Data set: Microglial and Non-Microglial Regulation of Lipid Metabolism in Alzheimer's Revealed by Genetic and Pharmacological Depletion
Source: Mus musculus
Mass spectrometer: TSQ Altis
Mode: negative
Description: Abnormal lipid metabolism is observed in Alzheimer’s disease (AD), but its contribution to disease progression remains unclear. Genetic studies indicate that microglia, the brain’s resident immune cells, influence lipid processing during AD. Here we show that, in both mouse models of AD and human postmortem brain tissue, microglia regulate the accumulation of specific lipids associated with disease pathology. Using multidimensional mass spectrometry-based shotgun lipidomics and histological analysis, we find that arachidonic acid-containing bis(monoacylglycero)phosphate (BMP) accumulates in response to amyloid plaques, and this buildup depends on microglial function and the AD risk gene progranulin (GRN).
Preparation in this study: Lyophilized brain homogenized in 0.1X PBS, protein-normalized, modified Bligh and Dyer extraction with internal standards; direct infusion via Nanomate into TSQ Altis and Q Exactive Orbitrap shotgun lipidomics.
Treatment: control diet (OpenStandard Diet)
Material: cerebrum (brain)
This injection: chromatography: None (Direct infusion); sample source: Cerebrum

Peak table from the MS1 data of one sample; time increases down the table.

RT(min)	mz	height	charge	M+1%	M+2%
0.18	953.9	1.0e4	-	-	-
0.18	600.5	8.9e3	-	-	-
0.18	702.1	7.7e3	-	-	-
0.20	882.3	2.8e4	1	60	-
0.20	658.7	1.8e4	-	-	-
0.20	772.3	1.3e4	-	-	-
0.20	739.2	1.3e4	-	-	-
0.20	723.3	1.3e4	-	-	-
0.20	960.8	1.2e4	-	-	-
0.20	972.2	1.2e4	-	-	-
0.20	545.1	1.0e4	-	-	-
0.20	671.2	9.2e3	-	-	-
0.20	810.2	8.2e3	-	-	-
0.20	602.1	7.9e3	-	-	-
0.20	654.6	7.7e3	-	-	-
0.20	723.9	7.6e3	-	-	-
0.20	668.8	7.3e3	-	-	-
0.20	989.6	7.3e3	-	-	-
0.20	596.6	5.9e3	-	-	-
0.20	676.3	5.5e3	-	-	-
0.20	542.3	5.4e3	-	-	-
0.20	993.6	4.1e3	-	-	-
0.22	762.1	2.5e4	-	-	-
0.22	861.4	1.9e4	-	-	-
0.22	979.5	1.6e4	-	-	-
0.22	848.5	1.6e4	1	75	-
0.22	716.3	1.4e4	-	-	-
0.22	902.5	1.3e4	-	-	-
0.22	522.9	1.3e4	-	-	-
0.22	576.9	1.2e4	-	-	-
0.22	868.6	1.1e4	-	-	-
0.22	998.9	1.0e4	-	-	-
0.22	526.1	9.2e3	-	-	-
0.22	573.5	8.4e3	-	-	-
0.22	544.4	7.7e3	-	-	-
0.22	582.0	6.3e3	-	-	-
0.23	719.2	2.0e4	-	-	-
0.23	778.3	1.9e4	-	-	-
0.23	732.5	1.6e4	-	-	-
0.23	903.3	1.5e4	1	53	-
0.23	584.7	1.4e4	-	-	-
0.23	995.2	1.4e4	-	-	-
0.23	822.0	1.4e4	-	-	-
0.23	908.2	1.3e4	-	-	-
0.23	540.9	1.3e4	-	-	-
0.23	944.7	1.1e4	-	-	-
0.23	981.0	1.1e4	-	-	-
0.23	812.0	1.1e4	-	-	-
0.23	923.9	8.8e3	-	-	-
0.23	560.2	8.0e3	-	-	-
0.23	606.4	7.4e3	-	-	-
0.23	556.4	7.2e3	-	-	-
0.23	763.9	7.1e3	-	-	-
0.23	547.7	5.2e3	-	-	-
0.25	728.8	2.4e4	-	-	-
0.25	701.0	1.8e4	-	-	-
0.25	571.2	1.7e4	-	-	-
0.25	717.3	1.6e4	-	-	-
0.25	767.3	1.4e4	-	-	-
0.25	841.8	1.2e4	-	-	-
0.25	754.1	1.0e4	-	-	-
0.25	616.3	9.2e3	-	-	-
0.25	595.1	8.7e3	-	-	-
0.27	788.9	2.0e4	-	-	-
0.27	883.7	1.9e4	-	-	-
0.27	938.1	1.7e4	1	71	-
0.27	959.8	1.7e4	-	-	-
0.27	825.3	1.6e4	-	-	-
0.27	813.2	1.4e4	-	-	-
0.27	635.9	1.3e4	-	-	-
0.27	962.9	1.3e4	-	-	-
0.27	707.5	1.3e4	-	-	-
0.27	568.1	1.3e4	-	-	-
0.27	815.1	1.1e4	-	-	-
0.27	531.1	1.1e4	-	-	-
0.27	806.5	1.0e4	-	-	-
0.27	636.8	9.6e3	-	-	-
0.27	919.8	7.4e3	-	-	-
0.28	889.1	2.2e4	-	-	-
0.28	692.2	1.9e4	-	-	-
0.28	850.1	1.6e4	-	-	-
0.28	605.2	1.3e4	-	-	-
0.28	638.2	1.2e4	-	-	-
0.28	949.2	1.1e4	-	-	-
0.28	654.0	1.0e4	-	-	-
0.28	639.5	8.8e3	-	-	-
0.28	511.6	6.8e3	-	-	-
0.30	610.2	1.1e4	-	-	-
0.30	615.8	9.4e3	-	-	-
0.30	644.0	8.4e3	-	-	-
0.30	525.7	6.9e3	-	-	-
0.32	992.2	2.1e4	-	-	-
0.32	798.2	1.4e4	-	-	-
0.32	562.1	1.1e4	-	-	-
0.33	999.3	3.0e4	-	-	-
0.33	866.2	3.0e4	-	-	-
0.33	954.9	2.8e4	-	-	-
0.33	545.1	2.5e4	-	-	-
0.33	803.8	2.5e4	-	-	-
0.33	832.4	2.5e4	-	-	-
0.33	894.0	2.1e4	-	-	-
0.33	806.1	2.0e4	-	-	-
0.33	962.3	1.8e4	-	-	-
0.33	612.1	1.8e4	-	-	-
0.33	988.3	1.7e4	1	80	-
0.33	934.1	1.5e4	-	-	-
0.33	704.1	1.5e4	-	-	-
0.33	924.3	1.5e4	-	-	-
0.33	947.4	1.3e4	-	-	-
0.35	784.5	4.5e4	-	-	-
0.35	799.1	3.6e4	1	48	-
0.35	880.8	3.4e4	-	-	-
0.35	833.1	3.3e4	-	-	-
0.35	867.5	3.0e4	-	-	-
0.35	556.3	3.0e4	-	-	-
0.35	569.2	2.8e4	-	-	-
0.35	515.4	2.7e4	-	-	-
0.35	950.6	2.7e4	-	-	-
0.35	996.5	2.7e4	-	-	-
0.35	734.3	2.6e4	-	-	-
0.35	942.1	2.6e4	-	-	-
0.35	622.6	2.5e4	-	-	-
0.35	977.6	1.9e4	-	-	-
0.35	608.1	1.9e4	-	-	-
0.35	931.6	1.7e4	-	-	-
0.35	873.3	1.7e4	-	-	-
0.35	607.1	1.7e4	-	-	-
0.37	760.6	5.1e4	-	-	-
0.37	857.3	4.8e4	-	-	-
0.37	557.3	2.8e4	-	-	-
0.37	627.3	2.7e4	-	-	-
0.37	947.7	2.7e4	-	-	-
0.37	670.7	2.6e4	-	-	-
0.37	536.0	2.5e4	-	-	-
0.37	983.6	2.4e4	-	-	-
0.37	781.9	2.4e4	-	-	-
0.37	594.4	2.3e4	-	-	-
0.37	633.4	2.3e4	-	-	-
0.37	911.6	2.3e4	-	-	-
0.37	931.0	2.2e4	-	-	-
0.37	582.4	2.2e4	-	-	-
0.37	782.4	1.9e4	-	-	-
0.37	578.8	1.5e4	-	-	-
0.37	940.1	1.4e4	-	-	-
0.37	930.0	9.0e3	-	-	-
0.38	779.7	5.6e4	-	-	-
0.38	842.5	4.6e4	-	-	-
0.38	849.4	3.8e4	1	85	-
0.38	710.8	3.4e4	-	-	-
0.38	770.8	3.3e4	-	-	-
0.38	856.6	3.3e4	-	-	-
0.38	603.3	3.0e4	-	-	-
0.38	707.3	3.0e4	-	-	-
0.38	563.2	3.0e4	-	-	-
0.38	855.1	2.9e4	-	-	-
0.38	938.5	2.8e4	-	-	-
0.38	681.3	2.6e4	-	-	-
0.38	987.9	2.5e4	-	-	-
0.38	914.8	2.4e4	1	52	-
0.38	956.6	2.4e4	-	-	-
0.38	966.9	2.2e4	-	-	-
0.38	581.5	2.2e4	-	-	-
0.38	580.2	2.1e4	-	-	-
0.38	501.6	1.4e4	-	-	-
0.40	826.7	5.3e4	1	66	-
0.40	756.5	4.0e4	-	-	-
0.40	845.3	3.5e4	-	-	-
0.40	705.5	3.2e4	-	-	-
0.40	786.3	3.1e4	-	-	-
0.40	574.3	2.9e4	-	-	-
0.40	976.5	2.7e4	-	-	-
0.40	859.5	2.6e4	-	-	-
0.40	961.9	2.6e4	-	-	-
0.40	876.6	2.5e4	-	-	-
0.40	801.2	2.5e4	-	-	-
0.40	975.4	2.4e4	-	-	-
0.40	570.6	2.3e4	-	-	-
0.40	913.3	1.8e4	-	-	-
0.40	587.8	1.7e4	-	-	-
0.40	704.0	1.6e4	-	-	-
0.40	635.8	1.6e4	-	-	-
0.42	749.7	4.7e4	-	-	-
0.42	738.1	3.9e4	-	-	-
0.42	689.3	3.7e4	-	-	-
0.42	597.3	3.5e4	-	-	-
0.42	988.8	3.3e4	1	84	-
0.42	905.8	2.9e4	-	-	-
0.42	540.0	2.8e4	-	-	-
0.42	624.3	2.7e4	-	-	-
0.42	936.8	2.7e4	-	-	-
0.42	899.0	2.7e4	-	-	-
0.42	526.4	2.5e4	-	-	-
0.42	861.3	2.4e4	-	-	-
0.42	964.5	2.3e4	-	-	-
0.42	872.1	2.2e4	-	-	-
0.42	695.7	2.1e4	-	-	-
0.42	948.2	2.0e4	-	-	-
0.42	829.7	1.9e4	-	-	-
0.42	817.0	1.4e4	-	-	-
0.43	762.4	9.5e4	-	-	-
